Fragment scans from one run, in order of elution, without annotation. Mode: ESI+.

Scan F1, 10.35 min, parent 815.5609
186.1236  22 / 190.9002  15 / 389.2535  28 / 447.2957  20 / 505.3476  26 / 621.4189  18 /
815.5607  999

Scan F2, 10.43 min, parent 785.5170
184.0732  42 / 341.1923  27 / 762.5224  44 / 763.0046  51 / 785.5140  999

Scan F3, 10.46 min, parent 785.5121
87.0446  21 / 184.0748  43 / 190.8970  33 / 417.2469  27 / 475.3005  30 / 591.3708  28 /
707.4581  23 / 762.5082  23 / 763.0098  27 / 763.5216  27 / 785.5159  999

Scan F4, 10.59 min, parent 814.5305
417.2396  24 / 533.3281  28 / 534.3344  31 / 707.4474  27 / 791.5356  20 / 792.0275  23 /
792.5325  24 / 814.5343  999

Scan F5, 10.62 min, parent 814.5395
87.0439  22 / 190.9054  26 / 200.1274  19 / 359.2024  25 / 417.2450  19 / 534.3360  18 /
591.3708  19 / 649.4122  24 / 791.5390  31 / 792.0375  27 / 812.0638  19 / 814.5340  999

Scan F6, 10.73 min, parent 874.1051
157.1239  17 / 175.1307  19 / 186.1246  24 / 389.2347  17 / 447.2878  36 / 505.3338  20 /
563.3739  39 / 853.5933  35 / 872.5920  63 / 874.1047  999

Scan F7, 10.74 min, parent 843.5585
417.2411  33 / 533.3247  45 / 591.3669  35 / 843.5571  999

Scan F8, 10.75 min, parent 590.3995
587.5504  186 / 590.4002  999

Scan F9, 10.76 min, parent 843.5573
87.0433  32 / 417.2466  28 / 475.2888  41 / 533.3205  35 / 591.3322  19 / 591.3777  39 /
649.4130  42 / 650.4157  18 / 820.5530  19 / 843.5538  999

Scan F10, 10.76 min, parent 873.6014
157.1043  20 / 157.1258  20 / 175.1342  24 / 215.1452  42 / 447.3002  19 / 505.3356  22 /
563.3765  30 / 621.4231  20 / 679.4709  19 / 737.5078  30 / 796.5510  19 / 843.5464  18 /
873.6012  999

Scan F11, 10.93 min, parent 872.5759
157.1259  21 / 190.8996  16 / 200.1237  16 / 359.2022  18 / 417.2469  30 / 475.2843  19 /
533.3318  15 / 591.3770  20 / 649.4125  26 / 765.4839  19 / 766.4935  16 / 823.5389  14 /
824.5532  18 / 870.0923  32 / 870.6003  24 / 872.5773  999

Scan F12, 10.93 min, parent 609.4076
136.0478  46 / 310.3061  79 / 609.4116  999

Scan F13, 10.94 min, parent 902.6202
244.1648  28 / 284.8117  26 / 505.3274  37 / 621.4197  38 / 737.4962  42 / 795.5435  27 /
853.5858  33 / 902.6246  999

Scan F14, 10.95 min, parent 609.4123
282.2796  35 / 409.2675  38 / 505.3365  33 / 607.5295  28 / 609.4131  999

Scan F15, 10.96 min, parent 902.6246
331.2102  33 / 447.2932  48 / 563.3691  34 / 679.4553  23 / 737.4957  28 / 873.0726  24 /
873.5789  22 / 902.6230  999

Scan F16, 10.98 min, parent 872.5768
417.2437  25 / 475.2828  31 / 533.3240  48 / 872.5752  999

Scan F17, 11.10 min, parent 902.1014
87.0439  24 / 200.1215  19 / 417.2537  27 / 475.2906  26 / 533.3282  43 / 591.3712  31 /
649.4185  47 / 707.4528  26 / 765.5007  22 / 766.5031  21 / 881.5813  18 / 899.1140  18 /
899.6205  22 / 900.1466  23 / 902.1005  999

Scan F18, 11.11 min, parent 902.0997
87.0457  22 / 203.1306  24 / 417.2452  21 / 475.2918  36 / 533.3313  23 / 591.3635  21 /
649.3712  14 / 649.4169  24 / 707.4555  16 / 765.5035  16 / 766.4979  16 / 823.5423  17 /
824.5258  13 / 878.5950  13 / 881.5853  14 / 902.1011  999

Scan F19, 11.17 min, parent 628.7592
117.0942  20 / 190.9031  20 / 380.2397  28 / 409.2687  28 / 447.2935  26 / 467.8080  27 /
505.3354  20 / 628.7606  999

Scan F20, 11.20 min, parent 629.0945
157.1138  16 / 190.9047  17 / 389.2509  34 / 563.3736  25 / 583.3962  18 / 621.4230  23 /
629.0944  999

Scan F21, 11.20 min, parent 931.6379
679.4621  36 / 931.6451  999

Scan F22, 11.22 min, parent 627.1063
351.2224  82 / 409.2655  82 / 542.0109  185 / 563.3885  84 / 621.4291  91 / 623.0334  97 /
623.3772  66 / 624.0331  999 / 624.3694  86 / 625.0372  258 / 625.3041  65 / 625.3959  67

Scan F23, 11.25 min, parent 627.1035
190.9094  87 / 496.3353  78 / 496.8298  94 / 542.0128  80 / 560.0151  70 / 612.7379  91 /
623.0358  127 / 624.0339  999 / 624.3855  117 / 625.0359  188 / 625.3132  96

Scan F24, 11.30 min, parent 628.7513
176.0688  52 / 190.8976  75 / 612.7413  68 / 613.0750  68 / 628.7574  999

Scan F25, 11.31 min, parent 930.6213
99.0790  18 / 200.1214  16 / 417.2432  16 / 475.2849  44 / 533.3293  41 / 591.3683  25 /
592.3757  18 / 707.4512  25 / 823.5343  25 / 930.6194  999

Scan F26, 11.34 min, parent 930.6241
533.3254  32 / 591.3727  30 / 649.4066  36 / 882.5848  28 / 928.6493  32 / 930.6187  999

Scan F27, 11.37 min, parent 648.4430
400.2655  35 / 648.4412  999

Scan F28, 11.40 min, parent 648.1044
135.0005  24 / 190.9014  24 / 447.2953  28 / 467.3102  33 / 505.3307  27 / 621.4196  33 /
648.1058  999

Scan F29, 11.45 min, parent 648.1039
117.0926  15 / 389.2484  19 / 408.2560  12 / 409.7751  20 / 447.2941  17 / 496.3356  18 /
545.3693  12 / 621.4204  15 / 632.0914  18 / 632.4244  19 / 648.1052  999

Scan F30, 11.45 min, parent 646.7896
157.1044  571 / 186.1237  599 / 351.2261  582 / 371.2347  457 / 380.2486  999 / 389.2520  742 /
409.2724  851 / 438.2903  822 / 447.3017  577 / 448.2857  519 / 505.3394  491 / 563.3784  754 /
621.4185  788 / 622.4302  577 / 632.0822  594 / 632.7556  742

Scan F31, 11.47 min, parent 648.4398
135.0031  14 / 186.1239  17 / 217.9554  14 / 438.2929  15 / 447.2906  21 / 467.3134  35 /
496.8317  14 / 554.3743  14 / 563.3873  12 / 621.4100  15 / 632.0815  17 / 632.4139  23 /
632.7552  18 / 633.0847  24 / 646.4276  12 / 648.4401  999

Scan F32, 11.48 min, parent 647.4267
117.0934  59 / 135.0065  58 / 176.0641  36 / 409.2592  30 / 438.2890  59 / 447.2953  49 /
487.3210  32 / 505.3399  63 / 533.3254  30 / 632.0937  36 / 632.4255  68 / 647.4218  999

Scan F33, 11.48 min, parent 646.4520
157.1262  439 / 380.2490  408 / 380.7517  403 / 394.2457  612 / 409.2642  523 / 438.2877  805 /
447.2899  523 / 481.3121  398 / 621.4191  445 / 632.0916  999 / 632.4235  659 / 632.7520  497

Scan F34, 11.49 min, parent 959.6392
157.1216  40 / 533.3276  42 / 707.4496  38 / 765.4995  29 / 795.5431  25 / 823.5399  45 /
881.5569  24 / 939.6274  25 / 957.6682  36 / 959.6387  999

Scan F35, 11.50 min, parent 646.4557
134.9992  562 / 371.2418  475 / 380.2400  470 / 389.2456  524 / 409.2676  857 / 496.3280  917 /
525.8470  502 / 621.4232  508 / 632.0873  650 / 632.4193  999 / 632.7484  775

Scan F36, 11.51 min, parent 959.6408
87.0438  36 / 99.0805  38 / 117.0911  23 / 203.1358  29 / 475.2804  41 / 533.3312  35 /
679.4566  25 / 707.4529  53 / 765.4904  33 / 873.0768  28 / 957.1683  40 / 957.6796  36 /
959.6429  999

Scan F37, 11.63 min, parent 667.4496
651.4291  37 / 651.7645  61 / 652.1063  44 / 667.4503  999

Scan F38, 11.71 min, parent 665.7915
87.0439  345 / 133.9755  288 / 135.0033  405 / 158.9656  423 / 311.2896  270 / 313.2005  274 /
409.7739  370 / 438.2923  587 / 447.2991  270 / 475.2911  498 / 525.3345  306 / 554.3790  291 /
554.8739  291 / 651.4339  576 / 651.7783  999 / 652.0923  299

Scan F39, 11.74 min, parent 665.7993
87.0443  323 / 99.0811  296 / 135.0030  369 / 136.0601  450 / 313.1965  311 / 371.2439  323 /
380.7560  357 / 409.2772  365 / 409.7625  377 / 438.2926  423 / 447.2969  292 / 505.3343  438 /
563.3752  304 / 651.4354  999 / 651.7711  684 / 663.4739  357

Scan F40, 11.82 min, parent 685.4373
683.4355  8 / 685.4369  999

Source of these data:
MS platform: maXis
Method: C18 RP-UHPLC, positive, maXis Impact
Run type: blank
Project: GFOP - Food - Plate7 cheese
MassIVE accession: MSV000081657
